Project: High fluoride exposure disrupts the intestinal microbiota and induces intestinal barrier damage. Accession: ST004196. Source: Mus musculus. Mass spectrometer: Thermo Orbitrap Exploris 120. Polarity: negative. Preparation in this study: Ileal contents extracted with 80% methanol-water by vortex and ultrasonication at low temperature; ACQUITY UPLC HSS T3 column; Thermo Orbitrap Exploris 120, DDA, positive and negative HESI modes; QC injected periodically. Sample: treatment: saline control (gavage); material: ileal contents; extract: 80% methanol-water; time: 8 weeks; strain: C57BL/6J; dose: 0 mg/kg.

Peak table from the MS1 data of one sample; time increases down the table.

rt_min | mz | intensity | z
4.91 | 453.2508 | 1.8e6 | -
4.91 | 203.8876 | 9.1e5 | -
4.91 | 204.3953 | 5.7e5 | -
4.91 | 267.1597 | 4.2e6 | 1
4.91 | 90.9537 | 1.9e6 | -
4.91 | 391.1785 | 1.2e6 | -
4.91 | 239.0592 | 8.1e5 | -
4.92 | 816.6989 | 1.8e6 | -
4.92 | 523.2206 | 1.7e6 | -
4.92 | 301.1474 | 1.6e6 | -
4.92 | 816.4387 | 2.8e6 | -
4.92 | 203.8941 | 2.8e6 | -
4.92 | 854.5411 | 2.1e6 | 1
4.92 | 876.6153 | 9.9e5 | -
4.93 | 856.5937 | 1.3e6 | -
4.93 | 204.1386 | 8.9e5 | -
4.93 | 113.3217 | 8.1e5 | -
4.93 | 527.2193 | 3.3e6 | -
4.93 | 816.6487 | 2.4e6 | -
4.93 | 505.2099 | 2.0e6 | -
4.93 | 97.0683 | 9.6e5 | -
4.94 | 887.6214 | 1.0e6 | -
4.94 | 423.1832 | 8.7e5 | -
4.94 | 915.4877 | 1.9e6 | 1
4.94 | 704.9023 | 1.5e6 | -
4.94 | 837.5484 | 3.1e6 | 1
4.94 | 448.3057 | 1.4e6 | -
4.94 | 113.3223 | 1.1e6 | -
4.94 | 906.5726 | 7.0e5 | -
4.94 | 697.4100 | 6.6e5 | -
4.94 | 501.2972 | 5.1e5 | -
4.95 | 879.5284 | 4.2e6 | 1
4.95 | 565.2462 | 1.7e6 | 1
4.95 | 503.2571 | 1.3e6 | -
4.95 | 886.5488 | 1.0e6 | -
4.95 | 146.9214 | 7.9e5 | -
4.95 | 932.5843 | 7.2e5 | -
4.95 | 461.3107 | 7.1e5 | -
4.95 | 495.2958 | 7.0e5 | -
4.95 | 405.2637 | 4.4e6 | -
4.95 | 88.8415 | 3.2e6 | -
4.95 | 88.9531 | 1.5e6 | -
4.95 | 265.1439 | 1.4e6 | -
4.95 | 511.3264 | 1.1e6 | -
4.95 | 607.1289 | 1.0e6 | -
4.95 | 501.2619 | 8.1e5 | -
4.95 | 934.5014 | 8.0e5 | -
4.95 | 811.5360 | 7.8e5 | -
4.95 | 907.5895 | 6.8e5 | -
4.95 | 335.1857 | 6.8e5 | -
4.95 | 317.1749 | 4.9e5 | -
4.96 | 935.5534 | 2.8e6 | 1
4.96 | 857.6092 | 2.4e6 | 1
4.96 | 693.2827 | 1.3e6 | 1
4.96 | 512.3044 | 7.5e5 | -
4.96 | 486.1977 | 6.6e5 | -
4.96 | 433.0983 | 5.5e5 | -
4.96 | 87.1759 | 2.2e6 | -
4.96 | 269.1753 | 1.7e6 | -
4.96 | 835.5479 | 1.1e6 | 1
4.96 | 532.3019 | 9.6e5 | -
4.96 | 89.0650 | 6.9e5 | -
4.96 | 455.2460 | 6.7e5 | -
4.96 | 663.2123 | 5.7e5 | -
4.97 | 985.6492 | 1.7e6 | 1
4.97 | 781.5600 | 1.3e6 | 1
4.97 | 688.9084 | 8.8e5 | 2
4.97 | 479.3370 | 6.7e5 | -
4.97 | 901.5056 | 5.2e5 | -
4.97 | 87.1763 | 3.9e6 | -
4.97 | 87.0634 | 1.9e6 | -
4.97 | 496.2729 | 1.5e6 | -
4.97 | 489.2147 | 1.3e6 | -
4.97 | 495.2191 | 1.0e6 | -
4.97 | 87.2877 | 9.8e5 | -
4.97 | 479.2653 | 8.4e5 | -
4.97 | 518.3475 | 8.2e5 | -
4.97 | 427.1420 | 6.4e5 | -
4.97 | 661.2750 | 6.2e5 | -
4.97 | 484.7643 | 5.6e5 | -
4.97 | 719.5085 | 5.5e5 | -
4.97 | 647.3419 | 5.0e5 | -
4.97 | 520.3015 | 5.0e5 | -
4.98 | 819.5518 | 3.2e6 | 1
4.98 | 596.3614 | 2.4e6 | 1
4.98 | 863.5332 | 1.8e6 | 1
4.98 | 492.7626 | 1.4e6 | 1
4.98 | 805.5585 | 1.0e6 | 1
4.98 | 885.5019 | 9.5e5 | -
4.98 | 499.3068 | 8.8e5 | 1
4.98 | 109.3234 | 7.2e5 | -
4.98 | 218.8519 | 6.0e5 | -
4.98 | 680.9114 | 5.5e5 | 2
4.98 | 514.2853 | 2.4e6 | -
4.98 | 511.2725 | 2.1e6 | 1
4.98 | 472.2446 | 2.0e6 | -
4.98 | 467.2642 | 1.5e6 | -
4.98 | 536.3580 | 1.3e6 | 1
4.98 | 459.2717 | 1.3e6 | -
4.98 | 505.1887 | 7.4e5 | -
